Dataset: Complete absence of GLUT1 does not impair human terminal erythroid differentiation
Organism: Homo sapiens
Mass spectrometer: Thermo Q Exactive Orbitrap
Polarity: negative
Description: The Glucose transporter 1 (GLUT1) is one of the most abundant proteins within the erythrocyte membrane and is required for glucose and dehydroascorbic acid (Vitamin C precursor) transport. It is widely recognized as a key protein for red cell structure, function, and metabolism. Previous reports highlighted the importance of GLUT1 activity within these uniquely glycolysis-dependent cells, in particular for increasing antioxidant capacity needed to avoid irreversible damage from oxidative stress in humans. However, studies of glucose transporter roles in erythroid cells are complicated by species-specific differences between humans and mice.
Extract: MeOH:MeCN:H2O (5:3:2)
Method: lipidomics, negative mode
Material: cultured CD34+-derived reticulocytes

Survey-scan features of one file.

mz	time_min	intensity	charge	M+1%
453.395	4.33	1.8e4	-	-
264.950	4.33	1.8e4	-	-
294.709	4.33	1.7e4	-	-
333.156	4.33	1.6e4	-	-
263.950	4.34	1.5e5	-	-
412.162	4.34	1.1e5	-	-
181.053	4.34	4.1e4	-	-
403.001	4.34	3.4e4	-	-
485.004	4.34	2.9e4	-	-
366.221	4.34	2.3e4	-	-
320.997	4.34	2.2e4	-	-
551.033	4.34	2.2e4	-	-
649.010	4.34	2.0e4	-	-
299.114	4.34	1.9e4	-	-
413.086	4.34	1.7e4	-	-
170.910	4.34	1.7e4	-	-
287.187	4.34	1.5e4	-	-
312.173	4.35	3.5e4	-	-
326.188	4.35	3.4e4	-	-
475.382	4.35	2.0e4	-	-
348.072	4.35	1.9e4	-	-
443.229	4.35	1.7e4	-	-
285.098	4.35	1.7e4	-	-
536.407	4.35	1.6e4	-	-
254.042	4.35	1.9e4	-	-
299.044	4.35	1.7e4	-	-
594.124	4.35	1.7e4	-	-
269.103	4.35	1.6e4	-	-
325.166	4.35	1.5e4	-	-
298.247	4.35	1.5e4	-	-
145.864	4.36	4.0e4	-	-
415.234	4.36	2.6e4	-	-
289.129	4.36	2.6e4	-	-
297.135	4.36	2.2e4	-	-
178.978	4.36	1.8e4	-	-
353.200	4.36	1.7e4	-	-
302.148	4.36	1.5e4	-	-
156.017	4.37	8.5e4	-	-
257.103	4.37	3.8e4	-	-
153.022	4.37	3.1e4	-	-
205.090	4.37	2.9e4	-	-
454.172	4.37	2.3e4	-	-
283.156	4.37	2.3e4	-	-
445.209	4.37	1.7e4	-	-
243.197	4.37	1.6e4	-	-
502.209	4.38	2.8e4	-	-
431.229	4.38	2.6e4	-	-
285.171	4.38	2.1e4	-	-
299.223	4.38	1.7e4	-	-
150.001	4.38	1.5e4	-	-
392.309	4.38	1.4e4	-	-
139.075	4.38	1.4e4	-	-
169.050	4.39	1.6e4	-	-
397.224	4.39	1.5e4	-	-
355.177	4.40	1.9e4	-	-
245.903	4.40	1.9e4	-	-
266.152	4.40	1.8e4	-	-
162.019	4.40	1.6e4	-	-
325.166	4.40	1.7e4	-	-
297.171	4.40	1.5e4	-	-
337.237	4.40	1.4e4	-	-
453.205	4.41	7.6e4	-	-
145.864	4.41	3.1e4	-	-
371.172	4.41	2.3e4	-	-
371.208	4.41	2.2e4	-	-
340.203	4.41	2.1e4	-	-
341.197	4.41	2.0e4	-	-
285.098	4.41	1.6e4	-	-
207.070	4.41	1.4e4	-	-
437.209	4.42	5.9e4	-	-
414.159	4.42	3.9e4	-	-
207.139	4.42	3.0e4	-	-
381.338	4.42	2.2e4	-	-
245.984	4.42	1.9e4	-	-
431.193	4.42	1.8e4	-	-
183.138	4.42	1.7e4	-	-
398.116	4.42	1.6e4	-	-
744.140	4.42	1.5e4	-	-
438.177	4.42	5.3e4	-	-
285.135	4.42	2.8e4	-	-
219.875	4.42	1.8e4	-	-
193.086	4.42	1.7e4	-	-
352.124	4.42	1.6e4	-	-
267.160	4.42	1.5e4	-	-
147.860	4.43	2.3e4	-	-
471.261	4.43	1.6e4	-	-
301.145	4.44	7.6e4	-	-
761.391	4.44	2.3e4	-	-
473.240	4.44	1.8e4	-	-
179.071	4.44	1.5e4	-	-
229.108	4.45	3.6e4	-	-
415.198	4.45	2.2e4	-	-
1160.169	4.45	1.7e4	-	-
383.281	4.45	1.6e4	-	-
290.000	4.45	1.6e4	-	-
811.534	4.45	1.5e4	-	-
241.108	4.46	5.1e4	-	-
650.140	4.46	2.5e4	-	-
387.167	4.46	2.3e4	-	-
341.161	4.46	2.1e4	-	-
255.160	4.46	2.0e4	-	-
264.951	4.46	1.9e4	-	-
371.066	4.46	1.6e4	-	-
141.091	4.46	1.6e4	-	-
229.181	4.46	1.5e4	-	-
283.192	4.46	2.8e4	-	-
369.301	4.46	2.6e4	-	-
459.260	4.46	2.0e4	-	-
211.108	4.46	1.6e4	-	-
327.218	4.46	1.6e4	-	-
145.864	4.47	3.7e4	-	-
217.108	4.47	3.3e4	-	-
191.107	4.47	1.6e4	-	-
227.973	4.47	1.6e4	-	-
220.920	4.47	1.3e4	-	-
479.256	4.48	2.2e4	-	-
649.010	4.48	2.0e4	-	-
373.224	4.48	1.5e4	-	-
201.149	4.48	1.5e4	-	-
259.155	4.49	2.4e4	-	-
357.156	4.49	2.4e4	-	-
269.140	4.49	2.3e4	-	-
393.945	4.49	1.8e4	-	-
145.086	4.49	1.5e4	-	-
239.202	4.49	1.4e4	-	-
582.981	4.49	1.3e4	-	-
391.286	4.49	3.9e4	-	-
375.202	4.49	1.7e4	-	-
225.149	4.49	1.7e4	-	-
355.286	4.49	1.7e4	-	-
361.187	4.49	1.6e4	-	-
145.864	4.50	3.3e4	-	-
455.203	4.50	2.9e4	-	-
411.348	4.50	2.1e4	-	-
399.203	4.50	1.8e4	-	-
357.229	4.50	1.7e4	-	-
158.938	4.50	1.6e4	-	-
453.169	4.51	7.6e4	-	-
373.187	4.51	3.4e4	-	-
179.074	4.51	2.0e4	-	-
481.303	4.51	1.6e4	-	-
397.224	4.51	1.4e4	-	-
155.107	4.51	1.4e4	-	-
439.380	4.51	1.3e4	-	-
297.153	4.52	5.8e4	-	-
719.345	4.52	2.7e4	-	-
267.124	4.52	1.8e4	-	-
495.216	4.52	1.6e4	-	-
537.383	4.52	1.5e4	-	-
241.056	4.52	1.4e4	-	-
359.208	4.52	1.3e4	-	-
167.037	4.52	1.3e4	-	-
453.395	4.52	1.8e4	-	-
478.253	4.54	1.1e5	-	-
287.114	4.54	3.6e4	-	-
313.166	4.54	3.5e4	-	-
187.061	4.54	3.3e4	-	-
567.297	4.54	3.2e4	-	-
303.145	4.54	1.6e4	-	-
290.000	4.54	1.6e4	-	-
141.091	4.54	1.5e4	-	-
145.864	4.54	3.6e4	-	-
313.239	4.54	2.7e4	-	-
417.213	4.54	2.6e4	-	-
401.219	4.54	2.5e4	-	-
343.177	4.54	2.3e4	-	-
277.145	4.54	2.1e4	-	-
302.148	4.54	1.5e4	-	-
301.130	4.55	2.7e4	-	-
362.045	4.55	1.9e4	-	-
200.858	4.55	1.7e4	-	-
445.209	4.55	1.4e4	-	-
269.176	4.56	2.3e4	-	-
376.185	4.56	2.1e4	-	-
691.520	4.56	1.3e4	-	-
213.963	4.56	1.6e4	-	-
383.317	4.56	1.3e4	-	-
345.156	4.57	3.6e4	-	-
455.166	4.57	3.0e4	-	-
327.145	4.57	2.3e4	-	-
225.113	4.58	2.3e4	-	-
385.187	4.58	2.2e4	-	-
1157.170	4.58	2.0e4	-	-
478.217	4.58	2.0e4	-	-
289.032	4.58	1.9e4	-	-
429.125	4.58	1.9e4	-	-
197.930	4.58	1.7e4	-	-
357.228	4.58	1.5e4	-	-
313.202	4.58	1.5e4	-	-
223.984	4.58	1.4e4	-	-
239.202	4.58	1.4e4	-	-
489.250	4.59	5.2e4	-	-
243.160	4.59	3.6e4	-	-
286.000	4.59	3.3e4	-	-
331.177	4.59	2.7e4	-	-
459.224	4.59	1.8e4	-	-
299.044	4.59	1.6e4	-	-
154.086	4.59	1.5e4	-	-
170.910	4.59	1.5e4	-	-
229.181	4.59	1.5e4	-	-
314.078	4.59	1.4e4	-	-
239.096	4.60	4.6e4	-	-
393.148	4.60	2.3e4	-	-
283.119	4.60	2.3e4	-	-
195.102	4.60	1.4e4	-	-
401.073	4.60	1.3e4	-	-
701.334	4.61	3.0e4	-	-
527.256	4.61	2.8e4	-	-
241.145	4.61	2.7e4	-	-
465.127	4.61	1.9e4	-	-
283.229	4.61	1.7e4	-	-
289.992	4.61	1.6e4	-	-
169.050	4.61	1.4e4	-	-
301.166	4.62	2.4e4	-	-
423.385	4.62	1.9e4	-	-
170.118	4.62	1.5e4	-	-
211.097	4.62	2.0e4	-	-
291.161	4.62	1.7e4	-	-
273.098	4.63	2.7e4	-	-
333.156	4.63	2.0e4	-	-
341.174	4.63	1.8e4	-	-
371.066	4.63	1.7e4	-	-
375.202	4.63	1.6e4	-	-
329.125	4.63	1.5e4	-	-
211.170	4.63	1.5e4	-	-
145.864	4.63	3.2e4	-	-
287.150	4.63	2.4e4	-	-
287.186	4.63	1.6e4	-	-
317.059	4.63	1.5e4	-	-
130.995	4.63	1.4e4	-	-
417.192	4.64	1.2e5	-	-
331.140	4.64	3.1e4	-	-
246.895	4.64	2.8e4	-	-
275.150	4.64	2.4e4	-	-
457.209	4.64	1.3e4	-	-
288.031	4.65	1.5e5	-	-
375.182	4.65	7.9e4	-	-
477.214	4.65	6.7e4	-	-
166.993	4.65	6.4e4	-	-
299.187	4.65	2.8e4	-	-
215.165	4.65	2.2e4	-	-
649.010	4.65	1.7e4	-	-
375.167	4.65	1.7e4	-	-
168.989	4.66	3.5e4	-	-
255.124	4.66	2.7e4	-	-
341.233	4.66	2.2e4	-	-
317.125	4.66	2.1e4	-	-
264.950	4.66	1.6e4	-	-
223.984	4.66	1.6e4	-	-
357.192	4.66	3.4e4	-	-
454.208	4.66	2.6e4	-	-
403.198	4.66	2.3e4	-	-
397.333	4.66	2.2e4	-	-
429.213	4.66	2.2e4	-	-
347.035	4.66	1.7e4	-	-
359.208	4.66	1.5e4	-	-
259.082	4.67	2.0e4	-	-
227.023	4.67	1.8e4	-	-
271.192	4.68	2.8e4	-	-
221.971	4.68	2.1e4	-	-
369.192	4.68	1.7e4	-	-
285.098	4.68	1.6e4	-	-
257.212	4.68	1.6e4	-	-
227.973	4.68	1.4e4	-	-
315.181	4.68	2.9e4	-	-
343.140	4.68	2.4e4	-	-
695.300	4.68	2.3e4	-	-
413.219	4.68	1.9e4	-	-
383.317	4.68	1.4e4	-	-
399.203	4.68	1.4e4	-	-
303.145	4.68	1.3e4	-	-
241.973	4.69	1.9e4	-	-
355.286	4.69	1.8e4	-	-
487.255	4.69	1.5e4	-	-
216.901	4.69	1.3e4	-	-
200.904	4.70	6.9e4	-	-
257.947	4.70	3.8e4	-	-
421.187	4.70	2.0e4	-	-
459.224	4.70	1.3e4	-	-
171.888	4.71	1.1e5	-	-
193.854	4.71	9.9e4	-	-
155.910	4.71	4.5e4	-	-
280.024	4.71	2.8e4	-	-
269.103	4.71	1.7e4	-	-
247.820	4.71	1.7e4	-	-
404.105	4.71	1.4e4	-	-
242.966	4.72	1.3e5	1	15
143.867	4.72	8.1e4	-	-
220.873	4.72	7.7e4	-	-
222.952	4.72	4.4e4	-	-
157.907	4.72	3.3e4	-	-
214.903	4.72	3.2e4	-	-
179.955	4.72	2.9e4	-	-
249.892	4.72	2.7e4	-	-
377.086	4.72	2.7e4	-	-
194.877	4.72	2.3e4	-	-
197.930	4.72	2.1e4	-	-
127.872	4.72	1.9e4	-	-
220.920	4.72	1.6e4	-	-
172.883	4.72	1.3e4	-	-
211.929	4.72	1.5e5	-	-
247.892	4.72	9.1e4	-	-
195.933	4.72	6.7e4	-	-
213.926	4.72	5.1e4	-	-
197.906	4.72	4.3e4	-	-
220.996	4.72	4.2e4	-	-
145.864	4.72	3.9e4	-	-
218.922	4.72	3.8e4	-	-
177.905	4.72	3.5e4	-	-
195.851	4.72	2.3e4	-	-
237.973	4.72	2.2e4	-	-
215.902	4.72	2.1e4	-	-
181.952	4.72	1.5e4	-	-
276.937	4.72	1.5e4	-	-
262.884	4.72	1.4e4	-	-
949.164	4.72	1.2e4	-	-
210.931	4.73	1.7e5	-	-
192.958	4.73	1.7e5	-	-
190.859	4.73	1.6e5	-	-
219.977	4.73	1.3e5	-	-
174.828	4.73	1.2e5	-	-
192.856	4.73	1.2e5	-	-
212.927	4.73	9.1e4	-	-
144.865	4.73	8.0e4	-	-
176.980	4.73	6.9e4	-	-
195.855	4.73	6.8e4	-	-
237.950	4.73	6.7e4	-	-
217.878	4.73	5.9e4	-	-
146.862	4.73	5.6e4	-	-
194.955	4.73	5.1e4	-	-
244.897	4.73	4.9e4	-	-
204.924	4.73	4.8e4	-	-
204.000	4.73	4.5e4	-	-
186.886	4.73	4.2e4	-	-
231.943	4.73	4.1e4	-	-
176.825	4.73	4.1e4	-	-
213.906	4.73	3.9e4	-	-
199.849	4.73	3.3e4	-	-
214.924	4.73	3.2e4	-	-
178.978	4.73	3.1e4	-	-
188.883	4.73	3.0e4	-	-
320.842	4.73	2.7e4	-	-
392.965	4.73	2.6e4	-	-
132.867	4.73	2.5e4	-	-
194.853	4.73	2.2e4	-	-
293.823	4.73	2.1e4	-	-
179.902	4.73	2.0e4	-	-
169.833	4.73	1.9e4	-	-
347.861	4.73	1.7e4	-	-
134.864	4.73	1.7e4	-	-
393.963	4.73	1.7e4	-	-
289.903	4.73	1.5e4	-	-
299.007	4.74	1.2e5	-	-
202.026	4.74	9.7e4	-	-
197.852	4.74	8.7e4	-	-
341.109	4.74	5.4e4	-	-
381.010	4.74	4.8e4	-	-
190.985	4.74	3.2e4	-	-
211.919	4.74	2.9e4	-	-
202.987	4.74	2.9e4	-	-
171.884	4.74	2.7e4	-	-
365.032	4.74	2.4e4	-	-
301.981	4.74	2.2e4	-	-
219.875	4.74	2.2e4	-	-
337.237	4.74	2.0e4	-	-
274.962	4.74	2.0e4	-	-
356.965	4.74	1.8e4	-	-
206.921	4.74	1.7e4	-	-
157.035	4.74	1.7e4	-	-
175.962	4.74	1.6e4	-	-
293.933	4.74	1.5e4	-	-
353.944	4.74	1.3e4	-	-
316.979	4.75	1.2e5	-	-
283.029	4.75	7.8e4	-	-
317.977	4.75	6.0e4	-	-
168.002	4.75	5.7e4	-	-
271.941	4.75	4.8e4	-	-
180.923	4.75	4.4e4	-	-
399.980	4.75	3.0e4	-	-
400.977	4.75	2.7e4	-	-
463.013	4.75	2.4e4	-	-
319.954	4.75	2.2e4	-	-
292.935	4.75	2.0e4	-	-
374.938	4.75	1.8e4	-	-
174.954	4.75	1.7e4	-	-
148.969	4.75	1.4e4	-	-
209.079	4.75	1.4e4	-	-
143.990	4.75	1.7e5	-	-
387.027	4.75	1.1e5	-	-
398.982	4.75	7.9e4	-	-
159.978	4.75	5.7e4	-	-
185.911	4.75	4.3e4	-	-
469.030	4.75	4.1e4	-	-
280.979	4.75	4.0e4	-	-
318.974	4.75	4.0e4	-	-
362.982	4.75	3.9e4	-	-
480.986	4.75	3.7e4	-	-
225.994	4.75	3.5e4	-	-
288.898	4.75	3.2e4	-	-
390.001	4.75	2.9e4	-	-
